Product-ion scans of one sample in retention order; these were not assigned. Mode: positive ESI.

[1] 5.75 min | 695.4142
133.0856 | 100; 177.1113 | 76; 102.0669 | 36; 146.0926 | 32; 124.0804 | 25; 155.0988 | 23; 166.0910 | 20; 221.1387 | 15; 144.0764 | 13; 175.0929 | 11; 168.1060 | 9; 134.0885 | 9; 210.1134 | 9; 178.1146 | 9; 129.1027 | 8; 113.0580 | 7; 188.1004 | 7; 131.0718 | 6; 199.1289 | 6; 183.1122 | 6; 111.0738 | 6; 283.1532 | 5

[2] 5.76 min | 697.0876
133.0856 | 100; 177.1115 | 43; 102.0666 | 33; 124.0804 | 20; 146.0926 | 15; 120.0793 | 10; 178.1145 | 10; 155.1000 | 10; 221.1391 | 9; 125.0852 | 9; 199.1253 | 9; 117.0889 | 8; 131.0693 | 8; 175.0988 | 8; 168.1045 | 7; 159.1005 | 6; 129.1010 | 6; 166.0866 | 5; 283.1447 | 5; 197.1599 | 5; 144.0765 | 5; 226.1584 | 5

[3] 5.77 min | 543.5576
133.0851 | 100; 177.1116 | 79; 144.0765 | 62; 166.0889 | 42; 146.0933 | 31; 102.0660 | 30; 221.1356 | 30; 188.1018 | 30; 481.2590 | 20; 137.0643 | 18; 437.2357 | 17; 124.0802 | 17; 525.2902 | 15; 175.0890 | 15; 349.1871 | 14; 265.1619 | 14; 134.0885 | 13; 391.1924 | 13; 174.0721 | 12; 210.1160 | 12; 196.0833 | 12; 287.1444 | 12

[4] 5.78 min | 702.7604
133.0851 | 100; 177.1122 | 79; 102.0680 | 52; 166.0871 | 34; 144.0797 | 33; 129.1026 | 26; 644.0051 | 23; 120.0821 | 22; 146.0928 | 21; 190.1200 | 20; 244.1335 | 19; 155.1019 | 18; 136.0724 | 18; 273.1336 | 17; 221.1361 | 15; 525.2795 | 15; 188.1015 | 14; 215.1358 | 13; 247.1192 | 12; 124.0807 | 12; 241.1499 | 12; 563.2589 | 12

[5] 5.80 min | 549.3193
133.0854 | 100; 177.1110 | 63; 102.0673 | 58; 144.0764 | 34; 166.0902 | 33; 124.0790 | 32; 146.0920 | 26; 155.0968 | 23; 188.1013 | 23; 481.2609 | 23; 221.1368 | 22; 243.1241 | 16; 525.2850 | 15; 175.0936 | 14; 168.1092 | 12; 233.0690 | 12; 178.1147 | 11; 131.0653 | 11; 309.1892 | 11; 148.0577 | 10; 138.0322 | 10; 121.0412 | 10

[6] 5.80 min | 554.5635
133.0854 | 100; 177.1123 | 70; 102.0667 | 53; 144.0766 | 50; 124.0800 | 34; 166.0900 | 33; 146.0928 | 31; 196.0866 | 25; 221.1379 | 21; 331.1696 | 17; 152.0587 | 17; 137.0610 | 17; 168.1049 | 17; 131.0685 | 15; 199.0956 | 15; 188.1041 | 15; 174.0712 | 13; 525.2918 | 13; 134.0896 | 12; 117.0905 | 12; 210.1181 | 12; 207.7896 | 12

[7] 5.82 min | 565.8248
133.0861 | 100; 177.1109 | 68; 144.0763 | 56; 146.0928 | 47; 124.0792 | 35; 166.0893 | 31; 188.1031 | 31; 221.1378 | 27; 102.0668 | 25; 174.0710 | 23; 152.0600 | 18; 393.2071 | 18; 190.1169 | 16; 437.2387 | 15; 254.1414 | 15; 131.0610 | 13; 463.2520 | 13; 525.2856 | 12; 138.0321 | 12; 419.2341 | 11; 196.0839 | 11; 164.1073 | 11

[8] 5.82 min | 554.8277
133.0849 | 100; 177.1114 | 61; 102.0667 | 52; 124.0804 | 38; 146.0924 | 19; 144.0763 | 18; 168.1056 | 13; 113.0578 | 12; 152.0582 | 12; 196.0842 | 12; 111.0709 | 10; 160.0442 | 10; 134.0843 | 9; 221.1375 | 9; 287.1464 | 8; 277.1021 | 8; 176.1037 | 8; 219.1217 | 8; 161.0661 | 7; 161.0475 | 7; 139.0745 | 7; 375.1985 | 7

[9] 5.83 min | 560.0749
133.0849 | 100; 177.1114 | 80; 124.0806 | 52; 102.0673 | 37; 146.0932 | 29; 166.0887 | 14; 393.2045 | 12; 481.2538 | 11; 174.0766 | 11; 178.1205 | 11; 144.0778 | 10; 526.2881 | 10; 218.0963 | 10; 168.1045 | 10; 437.2275 | 10; 265.1666 | 9; 190.1217 | 9; 155.0988 | 9; 221.1369 | 8; 435.2066 | 8; 259.1134 | 8; 134.0921 | 7

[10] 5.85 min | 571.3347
133.0853 | 100; 102.0677 | 48; 177.1114 | 45; 144.0751 | 35; 166.0914 | 34; 146.0924 | 25; 155.1011 | 19; 124.0788 | 19; 188.1028 | 15; 221.1376 | 13; 134.0863 | 11; 103.0691 | 11; 349.1827 | 10; 525.2832 | 10; 199.1256 | 10; 196.0886 | 9; 435.2203 | 9; 210.1128 | 9; 120.0796 | 9; 219.1209 | 8; 499.2513 | 8; 482.2647 | 8

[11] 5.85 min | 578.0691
177.1118 | 100; 133.0867 | 59; 102.0665 | 45; 124.0801 | 34; 144.0765 | 34; 175.0939 | 24; 146.0934 | 22; 166.0892 | 19; 221.1395 | 19; 437.2329 | 18; 569.3154 | 16; 137.0616 | 15; 210.1147 | 15; 232.1299 | 14; 251.0745 | 13; 131.0649 | 13; 335.1678 | 13; 212.1276 | 12; 111.0724 | 12; 178.1142 | 12; 283.1757 | 12; 293.0605 | 11

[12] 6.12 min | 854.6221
120.0800 | 100; 129.1021 | 90; 148.0593 | 54; 267.1481 | 29; 159.0908 | 28; 295.1402 | 25; 315.1633 | 24; 201.1232 | 24; 136.0753 | 19; 110.0726 | 19; 171.1060 | 18; 300.1644 | 18; 237.1333 | 18; 114.0924 | 17; 226.1557 | 16; 375.1630 | 16; 261.1459 | 16; 231.1233 | 16; 302.0980 | 15; 443.7470 | 15; 142.0863 | 15; 186.1215 | 15

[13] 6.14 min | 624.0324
622.0295 | 100; 540.0049 | 12; 477.9880 | 6; 558.0167 | 5; 393.9700 | 3; 455.9857 | 3; 475.9934 | 3; 624.0338 | 2; 541.0090 | 2; 413.9753 | 2

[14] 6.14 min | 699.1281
280.1412 | 100; 393.2249 | 39; 110.0701 | 23; 132.1008 | 21; 129.1017 | 20; 120.0794 | 18; 141.1022 | 16; 173.1268 | 15; 299.1428 | 15; 231.1707 | 14; 394.2243 | 13; 169.0968 | 12; 261.1641 | 12; 171.0750 | 12; 187.1048 | 12; 476.2710 | 10; 281.1432 | 10; 298.1367 | 10; 237.0968 | 10; 365.2284 | 10; 202.1282 | 9; 136.0775 | 9

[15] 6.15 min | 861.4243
129.1013 | 100; 120.0801 | 85; 136.0741 | 82; 204.0869 | 44; 280.1417 | 43; 104.0534 | 34; 197.1272 | 33; 110.0719 | 32; 407.2031 | 32; 216.1350 | 31; 252.1355 | 30; 238.1196 | 28; 153.1018 | 27; 298.1358 | 27; 187.1426 | 26; 465.1281 | 25; 198.1262 | 25; 398.2354 | 25; 257.1577 | 24; 121.0820 | 23; 207.1253 | 23; 130.0489 | 22

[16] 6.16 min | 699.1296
280.1393 | 100; 393.2225 | 48; 110.0705 | 45; 120.0801 | 27; 262.1309 | 22; 281.1435 | 21; 223.1549 | 21; 298.1405 | 20; 365.2272 | 19; 394.2244 | 18; 169.0958 | 18; 129.1020 | 17; 251.1493 | 15; 187.1053 | 14; 173.1285 | 13; 231.1690 | 11; 254.1501 | 10; 240.1371 | 9; 377.2250 | 9; 270.1429 | 9; 132.1021 | 9; 417.2132 | 9

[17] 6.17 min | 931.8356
280.1418 | 100; 393.2254 | 71; 272.1628 | 58; 173.1299 | 52; 129.1024 | 48; 120.0816 | 44; 104.0525 | 41; 159.0915 | 41; 110.0712 | 37; 223.1518 | 36; 204.0861 | 35; 329.1427 | 34; 365.2350 | 32; 622.0239 | 29; 413.2350 | 29; 490.1891 | 28; 167.1182 | 27; 183.1503 | 27; 226.1555 | 27; 146.0632 | 26; 251.1502 | 25; 375.2078 | 25

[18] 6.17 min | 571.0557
172.1149 | 100; 217.1370 | 78; 129.1003 | 72; 110.0705 | 68; 203.1027 | 52; 104.0537 | 44; 215.1395 | 38; 231.0962 | 36; 155.1214 | 34; 185.0906 | 34; 447.2427 | 30; 310.1759 | 29; 136.0748 | 29; 301.1244 | 26; 120.0845 | 25; 266.1589 | 25; 142.1209 | 24; 197.1283 | 23; 429.2272 | 23; 355.1895 | 22; 273.1326 | 21; 245.1336 | 21

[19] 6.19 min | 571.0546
217.1365 | 100; 172.1155 | 98; 110.0702 | 51; 266.1584 | 46; 231.0993 | 42; 203.1023 | 42; 245.1297 | 39; 447.2383 | 38; 129.1014 | 33; 301.1298 | 30; 104.0529 | 25; 202.0842 | 23; 213.0835 | 22; 136.0748 | 21; 240.1389 | 21; 215.1351 | 21; 219.1279 | 20; 310.1725 | 20; 243.1313 | 19; 218.1393 | 18; 102.0573 | 17; 187.1070 | 17

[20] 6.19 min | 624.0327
622.0294 | 100; 540.0046 | 11; 477.9884 | 5; 558.0150 | 4; 475.9929 | 3; 624.0320 | 3; 393.9706 | 3; 455.9877 | 2

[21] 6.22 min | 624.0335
622.0293 | 100; 540.0057 | 12; 477.9886 | 5; 558.0159 | 5; 393.9707 | 4; 475.9909 | 3; 455.9878 | 3; 624.0319 | 3; 413.9757 | 2

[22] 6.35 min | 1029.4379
120.0802 | 100; 229.0988 | 44; 376.1689 | 42; 201.1059 | 32; 159.0914 | 25; 341.1445 | 24; 272.1054 | 22; 489.2500 | 22; 217.0818 | 21; 230.1103 | 21; 153.1025 | 21; 191.1195 | 21; 270.1074 | 20; 454.2289 | 18; 358.1717 | 17; 110.0706 | 17; 121.0833 | 17; 189.0873 | 16; 972.5017 | 16; 461.2540 | 16; 129.1014 | 15; 271.1043 | 14

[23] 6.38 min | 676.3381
245.0944 | 100; 188.0703 | 91; 104.0528 | 55; 205.0957 | 49; 344.1635 | 49; 217.0814 | 37; 129.1022 | 35; 364.1486 | 35; 413.1828 | 23; 203.1211 | 22; 542.2267 | 20; 532.2858 | 20; 159.0908 | 18; 246.0976 | 17; 242.1866 | 17; 120.0814 | 17; 276.1342 | 16; 431.1943 | 14; 187.1077 | 14; 316.1691 | 13; 277.1161 | 12; 365.1517 | 12

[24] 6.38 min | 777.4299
120.0796 | 100; 129.1017 | 55; 169.0986 | 50; 187.1081 | 44; 110.0705 | 43; 132.1016 | 41; 173.1268 | 39; 201.1233 | 38; 183.1151 | 38; 159.0900 | 36; 231.1694 | 34; 393.2211 | 32; 136.0761 | 32; 157.1332 | 32; 593.3408 | 31; 261.1608 | 29; 270.1433 | 28; 171.1135 | 28; 322.1882 | 25; 254.1477 | 24; 296.1974 | 24; 240.1322 | 23

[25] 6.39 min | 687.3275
104.0524 | 100; 245.0945 | 100; 687.3243 | 76; 188.0703 | 73; 205.0962 | 71; 344.1641 | 41; 203.1219 | 37; 276.1355 | 35; 159.0907 | 29; 120.0798 | 29; 246.0992 | 26; 217.1005 | 26; 129.1028 | 25; 316.1680 | 24; 239.0802 | 23; 136.0791 | 22; 554.2588 | 22; 431.1895 | 21; 261.1578 | 18; 667.3573 | 18; 189.0726 | 17; 585.2846 | 17

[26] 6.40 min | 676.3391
245.0947 | 100; 104.0525 | 73; 188.0702 | 70; 205.0966 | 51; 129.1016 | 48; 344.1641 | 38; 364.1502 | 38; 217.0819 | 31; 413.1818 | 23; 542.2255 | 22; 203.1210 | 21; 246.0974 | 18; 242.1864 | 17; 477.2334 | 17; 532.2901 | 16; 159.0913 | 16; 146.0590 | 15; 300.1360 | 15; 345.1660 | 14; 120.0807 | 14; 316.1666 | 13; 276.1346 | 13

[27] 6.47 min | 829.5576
129.1021 | 100; 120.0799 | 80; 187.1071 | 34; 110.0698 | 33; 159.0904 | 29; 136.0742 | 27; 261.1565 | 21; 240.1322 | 20; 244.0920 | 18; 228.1687 | 18; 155.0817 | 17; 215.1012 | 17; 171.0721 | 16; 173.0905 | 16; 203.0682 | 16; 233.1643 | 16; 187.1453 | 15; 211.1426 | 15; 695.3627 | 13; 347.1048 | 13; 334.0677 | 13; 326.1343 | 13

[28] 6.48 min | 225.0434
225.0403 | 100; 209.0107 | 88; 191.0025 | 56; 207.0333 | 55; 208.0282 | 38; 211.0058 | 37; 210.0133 | 34; 192.9974 | 29; 191.9999 | 28; 214.9822 | 22; 118.9964 | 19; 198.9895 | 19; 139.9883 | 17; 118.9118 | 14; 178.9704 | 13; 208.8584 | 12; 169.0333 | 12; 167.9827 | 11; 195.0083 | 11; 96.9610 | 11; 164.9820 | 11; 132.9666 | 11

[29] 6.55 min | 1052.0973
129.1014 | 100; 120.0792 | 60; 187.1062 | 57; 244.0927 | 51; 243.1324 | 46; 228.1688 | 34; 215.1404 | 33; 231.0597 | 29; 215.1014 | 27; 201.1234 | 27; 231.1710 | 24; 577.1536 | 22; 233.1624 | 20; 356.2327 | 20; 173.0885 | 18; 159.0904 | 18; 102.0533 | 17; 390.1999 | 17; 121.0835 | 17; 136.0748 | 16; 598.3560 | 16; 261.1602 | 15

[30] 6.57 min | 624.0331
622.0289 | 100; 540.0056 | 14; 558.0153 | 5; 477.9888 | 4; 475.9928 | 4; 455.9867 | 3; 624.0325 | 3; 413.9757 | 3; 393.9708 | 2

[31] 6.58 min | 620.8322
540.0057 | 100; 477.9887 | 38; 558.0146 | 31; 393.9700 | 27; 475.9931 | 26; 455.9868 | 24; 415.9707 | 16; 413.9760 | 15; 541.0062 | 15; 331.9552 | 14; 351.9581 | 10; 289.9420 | 8; 457.9843 | 8; 559.0185 | 7; 352.9468 | 5; 287.9477 | 5; 274.9313 | 5; 333.9477 | 5; 290.9262 | 5; 311.9463 | 5; 478.9901 | 5; 269.9371 | 5

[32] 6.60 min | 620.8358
540.0054 | 100; 477.9875 | 41; 558.0140 | 36; 393.9696 | 24; 475.9922 | 23; 455.9864 | 20; 413.9755 | 17; 415.9705 | 16; 331.9524 | 16; 541.0069 | 12; 457.9845 | 8; 269.9369 | 7; 289.9420 | 7; 351.9597 | 7; 478.9854 | 7; 248.9805 | 6; 373.9639 | 6; 559.0155 | 5; 291.9375 | 5; 287.9466 | 5; 602.0209 | 5; 395.9662 | 5

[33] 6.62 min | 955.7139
129.1015 | 100; 159.0920 | 71; 110.0702 | 55; 245.0947 | 54; 244.0929 | 48; 120.0796 | 47; 667.8400 | 36; 103.0518 | 36; 413.1854 | 35; 344.1602 | 34; 926.4627 | 34; 820.3879 | 33; 707.3046 | 32; 136.0744 | 31; 155.0770 | 31; 216.1429 | 31; 258.1429 | 30; 160.0954 | 29; 356.2098 | 29; 195.0746 | 29; 233.1652 | 29; 357.1794 | 28

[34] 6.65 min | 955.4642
129.1019 | 100; 159.0917 | 52; 245.0949 | 39; 120.0795 | 33; 110.0715 | 27; 181.0572 | 25; 341.1496 | 24; 412.2274 | 23; 186.1240 | 23; 373.1265 | 23; 331.1597 | 22; 156.0798 | 22; 526.2780 | 22; 136.0761 | 21; 104.0536 | 21; 201.1232 | 21; 213.0839 | 21; 661.3212 | 21; 237.1322 | 20; 343.1564 | 20; 798.4334 | 20; 187.0844 | 20

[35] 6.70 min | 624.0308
622.0299 | 100; 540.0052 | 11; 477.9884 | 5; 558.0146 | 4; 475.9943 | 3; 393.9697 | 3; 455.9874 | 3; 624.0330 | 2; 331.9527 | 2; 415.9719 | 2

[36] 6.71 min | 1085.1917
120.0800 | 100; 129.1018 | 80; 216.1000 | 43; 823.5040 | 41; 136.0779 | 34; 716.4479 | 31; 1038.5940 | 29; 273.1463 | 29; 277.1203 | 28; 889.5272 | 27; 716.9411 | 27; 187.1475 | 26; 343.2025 | 26; 824.0091 | 26; 358.1694 | 26; 234.1196 | 26; 889.0234 | 24; 186.1251 | 23; 130.0688 | 23; 259.1056 | 22; 231.1129 | 22; 469.2259 | 22

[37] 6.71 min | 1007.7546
120.0805 | 100; 129.1020 | 82; 716.9410 | 42; 136.0746 | 35; 227.1042 | 34; 356.1410 | 34; 216.0983 | 30; 259.1069 | 29; 242.1505 | 29; 201.1217 | 28; 823.5101 | 28; 824.0101 | 26; 300.1542 | 25; 716.4405 | 25; 159.0872 | 24; 173.1301 | 23; 199.0738 | 22; 249.1192 | 21; 677.3547 | 21; 825.0095 | 21; 205.1011 | 20; 693.0583 | 20

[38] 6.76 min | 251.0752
149.0233 | 100; 130.0105 | 14; 150.0273 | 12; 195.0136 | 12; 186.0071 | 10; 178.9754 | 10; 176.9988 | 9; 194.9753 | 8; 158.0067 | 8; 115.9608 | 8; 181.0150 | 8; 202.9981 | 8; 165.9971 | 7; 204.9913 | 7; 166.9792 | 7; 225.0463 | 7; 193.9959 | 7; 139.0147 | 6; 167.9970 | 6; 176.9627 | 6; 238.9626 | 6; 214.9831 | 6

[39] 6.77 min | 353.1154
195.0129 | 100; 204.0178 | 52; 186.0072 | 36; 177.0016 | 21; 130.0096 | 16; 149.0232 | 16; 167.9970 | 15; 223.0451 | 13; 139.0149 | 11; 121.0044 | 10; 102.9934 | 9; 209.0285 | 8; 207.0326 | 6; 181.0152 | 6; 251.0232 | 5; 111.9980 | 5; 269.0326 | 5; 93.9889 | 5; 214.0392 | 4; 189.0232 | 4; 205.0198 | 4; 222.9911 | 4

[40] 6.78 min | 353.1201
195.0153 | 100; 204.0205 | 48; 186.0094 | 36; 149.0245 | 27; 139.0169 | 15; 177.0036 | 13; 167.9989 | 13; 130.0119 | 13; 223.0476 | 12; 121.0055 | 9; 251.0779 | 8; 209.0352 | 8; 269.0374 | 6; 225.0470 | 5; 251.0273 | 5; 241.0058 | 5; 233.0183 | 5; 204.9820 | 5; 189.0205 | 4; 181.0202 | 4; 197.0121 | 4; 196.0139 | 4

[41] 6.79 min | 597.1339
299.0638 | 100; 281.0524 | 45; 300.0639 | 23; 317.0747 | 18; 269.0387 | 17; 233.0150 | 15; 282.0566 | 13; 251.0263 | 13; 149.0230 | 11; 393.0532 | 9; 299.1387 | 6; 189.0200 | 6; 287.0465 | 6; 325.0708 | 6; 252.0313 | 6; 301.0684 | 6; 243.0585 | 5; 390.0100 | 5; 299.1674 | 5; 348.9664 | 5; 283.0616 | 5; 258.2832 | 5

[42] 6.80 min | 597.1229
299.0596 | 100; 281.0492 | 55; 317.0681 | 36; 269.0342 | 25; 233.0133 | 20; 243.0538 | 16; 251.0243 | 16; 375.0408 | 11; 149.0221 | 11; 396.9926 | 10; 300.0681 | 9; 121.0871 | 9; 282.0831 | 9; 225.0440 | 9; 301.0634 | 9; 270.0403 | 9; 287.0381 | 8; 419.4268 | 8; 475.7941 | 8; 203.0223 | 8; 420.2350 | 8; 249.1169 | 7

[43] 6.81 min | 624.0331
622.0291 | 100; 540.0054 | 15; 477.9869 | 6; 393.9688 | 5; 558.0143 | 4; 475.9916 | 4; 455.9873 | 3; 413.9751 | 3; 624.0328 | 3; 331.9536 | 3; 415.9723 | 2

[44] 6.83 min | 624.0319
622.0295 | 100; 540.0060 | 17; 477.9889 | 6; 558.0153 | 5; 393.9705 | 4; 475.9929 | 4; 455.9869 | 4; 413.9770 | 3; 541.0099 | 2; 351.9589 | 2; 624.0344 | 2; 415.9716 | 2; 331.9536 | 2

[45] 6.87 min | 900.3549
129.1008 | 100; 120.0798 | 65; 101.0728 | 28; 159.0910 | 26; 130.1055 | 25; 173.1279 | 25; 270.1465 | 23; 715.3757 | 22; 254.1518 | 21; 217.1310 | 19; 185.1622 | 19; 186.1227 | 18; 258.1061 | 17; 298.1348 | 17; 201.0680 | 16; 230.1202 | 16; 119.0511 | 16; 200.1086 | 16; 244.0954 | 16; 345.1740 | 15; 329.2092 | 15; 288.1133 | 15

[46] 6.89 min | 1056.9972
138.0540 | 100; 120.0817 | 99; 344.1627 | 82; 129.1004 | 81; 159.0913 | 81; 542.2261 | 70; 216.0983 | 61; 201.1231 | 58; 237.1281 | 56; 373.1331 | 56; 274.0927 | 51; 780.3289 | 47; 173.1281 | 42; 226.0822 | 42; 484.1613 | 42; 245.0928 | 42; 104.0500 | 41; 179.0359 | 40; 213.1132 | 36; 486.2140 | 35; 520.1888 | 35; 668.3220 | 35

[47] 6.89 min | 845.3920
129.1015 | 100; 120.0806 | 70; 159.0923 | 59; 136.0757 | 56; 182.0789 | 37; 293.1122 | 27; 344.1604 | 27; 240.0983 | 25; 104.0541 | 25; 245.0934 | 24; 110.0720 | 23; 165.0530 | 22; 247.1071 | 21; 217.0828 | 21; 207.1132 | 19; 213.0857 | 18; 201.1229 | 18; 130.0643 | 17; 215.1383 | 17; 500.2296 | 17; 355.1205 | 16; 258.1072 | 16

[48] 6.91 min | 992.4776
262.1039 | 100; 159.0910 | 98; 344.1620 | 75; 245.0925 | 67; 391.1455 | 59; 120.0801 | 50; 338.0965 | 45; 356.1077 | 41; 542.2276 | 39; 504.2300 | 38; 707.3064 | 35; 413.1841 | 34; 651.2975 | 30; 244.0903 | 30; 431.1968 | 29; 560.2354 | 29; 310.1035 | 28; 373.1341 | 28; 104.0523 | 27; 774.4262 | 26; 334.1527 | 25; 374.1224 | 25

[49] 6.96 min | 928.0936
120.0802 | 100; 136.0749 | 69; 129.1019 | 53; 159.0942 | 51; 147.0777 | 34; 245.1362 | 31; 420.2369 | 29; 263.1445 | 27; 130.1077 | 27; 605.2996 | 27; 343.1993 | 26; 200.0982 | 26; 130.0664 | 25; 622.0245 | 25; 743.4644 | 24; 435.2357 | 24; 263.0983 | 24; 228.1353 | 23; 187.1054 | 23; 167.0806 | 23; 256.1291 | 23; 261.1247 | 22

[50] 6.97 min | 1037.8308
245.0942 | 100; 159.0892 | 83; 129.1017 | 64; 104.0525 | 53; 344.1651 | 51; 147.1126 | 37; 347.2310 | 37; 475.2888 | 34; 1037.8379 | 32; 413.1796 | 31; 542.2303 | 30; 316.1678 | 29; 707.3054 | 27; 110.0685 | 26; 364.1563 | 24; 345.1656 | 24; 278.1148 | 23; 130.0862 | 22; 258.1175 | 22; 440.2073 | 22; 246.1844 | 21; 557.3161 | 20

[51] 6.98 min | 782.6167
120.0795 | 100; 129.1011 | 79; 136.0750 | 59; 159.0900 | 37; 240.1317 | 35; 215.1389 | 34; 245.0933 | 33; 344.1570 | 32; 173.1295 | 29; 474.2471 | 29; 629.7981 | 26; 186.1244 | 25; 294.1426 | 25; 226.1642 | 24; 197.1273 | 22; 199.1111 | 22; 242.1048 | 22; 104.0550 | 22; 344.1308 | 22; 338.1474 | 21; 345.1562 | 21; 709.3438 | 21

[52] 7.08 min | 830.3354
129.1015 | 100; 159.0899 | 92; 120.0800 | 69; 136.0744 | 50; 213.0866 | 35; 130.0642 | 28; 110.0701 | 23; 185.1277 | 21; 102.0553 | 19; 254.1498 | 19; 201.1210 | 18; 427.1843 | 17; 141.1015 | 17; 197.1286 | 16; 169.1329 | 16; 141.0649 | 15; 460.2498 | 15; 368.1928 | 15; 226.1543 | 15; 227.1051 | 15; 200.1395 | 14; 185.0940 | 14

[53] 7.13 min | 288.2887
288.2892 | 100; 78.1045 | 13; 201.9558 | 12; 112.9580 | 11; 106.0859 | 10; 211.8827 | 10; 97.9716 | 10; 139.8895 | 10; 164.9155 | 9; 189.0230 | 9; 180.0800 | 9; 135.9236 | 9; 149.0194 | 9; 168.9088 | 9; 201.8880 | 9; 240.1045 | 9; 246.1982 | 9; 154.9497 | 8; 184.0738 | 8; 208.8497 | 8; 90.9028 | 8; 132.9666 | 8

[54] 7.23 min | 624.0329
622.0291 | 100; 540.0052 | 15; 558.0142 | 7; 477.9882 | 6; 393.9694 | 4; 475.9930 | 4; 455.9876 | 3; 331.9536 | 2; 413.9767 | 2; 541.0062 | 2; 415.9706 | 2; 624.0316 | 2

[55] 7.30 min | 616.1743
616.1747 | 100; 557.1611 | 50; 558.1667 | 25; 614.1775 | 10; 498.1479 | 5; 559.1686 | 5; 133.0399 | 4; 325.7656 | 4; 413.9870 | 4; 555.1702 | 3; 455.9900 | 3; 367.2021 | 3; 602.1569 | 3; 144.0269 | 3; 213.0885 | 3; 531.1365 | 3; 276.1742 | 3; 187.1012 | 3; 339.2193 | 3; 341.8162 | 3; 377.9951 | 3; 561.5992 | 3

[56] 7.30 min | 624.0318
622.0288 | 100; 540.0046 | 12; 477.9887 | 5; 558.0157 | 4; 475.9928 | 3; 393.9698 | 3; 455.9868 | 3; 624.0328 | 3

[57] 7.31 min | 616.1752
616.1758 | 100; 557.1628 | 34; 558.1662 | 14; 614.1843 | 9; 555.1639 | 6; 498.1485 | 4; 559.1674 | 3; 540.0110 | 2; 556.1674 | 2; 500.1502 | 2; 454.2726 | 2; 475.2346 | 2; 499.1514 | 2; 558.2482 | 1; 548.3940 | 1; 214.0961 | 1; 544.1500 | 1; 312.0573 | 1; 360.0799 | 1; 219.0044 | 1; 211.0531 | 1; 323.1698 | 1

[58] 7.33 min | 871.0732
129.1019 | 100; 159.0905 | 74; 136.0752 | 57; 120.0826 | 43; 201.1239 | 31; 130.1058 | 27; 185.0917 | 25; 226.1183 | 24; 217.1330 | 23; 215.1400 | 23; 238.1174 | 23; 300.1596 | 22; 256.1284 | 21; 110.0711 | 21; 243.1343 | 21; 183.1467 | 21; 416.1924 | 21; 130.0645 | 20; 341.2177 | 20; 216.1400 | 19; 213.0885 | 19; 199.1093 | 17

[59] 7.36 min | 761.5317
129.1008 | 100; 136.0740 | 82; 159.0912 | 80; 120.0793 | 40; 110.0704 | 38; 226.1168 | 28; 130.0627 | 26; 183.1467 | 24; 160.0951 | 21; 243.1386 | 19; 369.2132 | 18; 238.1163 | 18; 132.0820 | 18; 185.0551 | 17; 358.1497 | 17; 102.0558 | 17; 217.1355 | 16; 609.3107 | 16; 274.1256 | 16; 211.1213 | 16; 167.0854 | 16; 195.0798 | 15

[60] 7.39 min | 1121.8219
136.0740 | 100; 204.1324 | 98; 244.0932 | 90; 120.0799 | 83; 315.1277 | 83; 326.1698 | 76; 129.1018 | 73; 794.4017 | 60; 907.4844 | 57; 217.0607 | 50; 314.1160 | 45; 298.2119 | 39; 183.1477 | 39; 284.1952 | 36; 256.1298 | 35; 908.4955 | 35; 171.1116 | 34; 1020.5712 | 34; 313.1856 | 33; 517.2936 | 33; 286.1187 | 32; 183.0766 | 32

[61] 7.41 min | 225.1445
149.0233 | 100; 150.0265 | 27; 121.0279 | 26; 145.9279 | 15; 126.9673 | 11; 151.0290 | 10; 179.0626 | 10; 130.9163 | 9; 99.9729 | 9; 149.0545 | 9; 98.9796 | 9; 123.0417 | 9; 122.0317 | 9; 97.9664 | 8; 143.0624 | 8; 107.0481 | 8; 117.9773 | 8; 200.0283 | 8; 107.0810 | 8; 168.9916 | 8; 135.9469 | 8; 132.9460 | 7

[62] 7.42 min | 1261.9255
326.1710 | 100; 204.1331 | 96; 794.4028 | 84; 631.3381 | 72; 129.1024 | 66; 314.1174 | 63; 454.2269 | 61; 741.3170 | 48; 315.1254 | 48; 907.4831 | 46; 1020.5714 | 45; 1091.5983 | 44; 183.1486 | 43; 388.2559 | 40; 429.1783 | 39; 1021.5764 | 37; 795.4103 | 35; 242.1519 | 34; 136.0747 | 34; 317.2169 | 34; 525.2596 | 34; 542.2256 | 33

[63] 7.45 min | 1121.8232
326.1695 | 100; 794.4008 | 89; 136.0760 | 77; 204.1329 | 69; 120.0800 | 62; 183.1489 | 61; 315.1283 | 50; 244.0923 | 46; 211.1429 | 44; 454.2285 | 43; 907.4861 | 42; 314.1174 | 41; 1020.5682 | 37; 327.1747 | 34; 242.1484 | 34; 631.3367 | 34; 129.1017 | 33; 795.4034 | 31; 525.2668 | 31; 284.1971 | 29; 313.1860 | 28; 1091.6106 | 27

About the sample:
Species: Homo sapiens
MS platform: maXis
Method: aqueous extract, maXis
Material: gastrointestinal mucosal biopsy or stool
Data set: Human dataset
Repository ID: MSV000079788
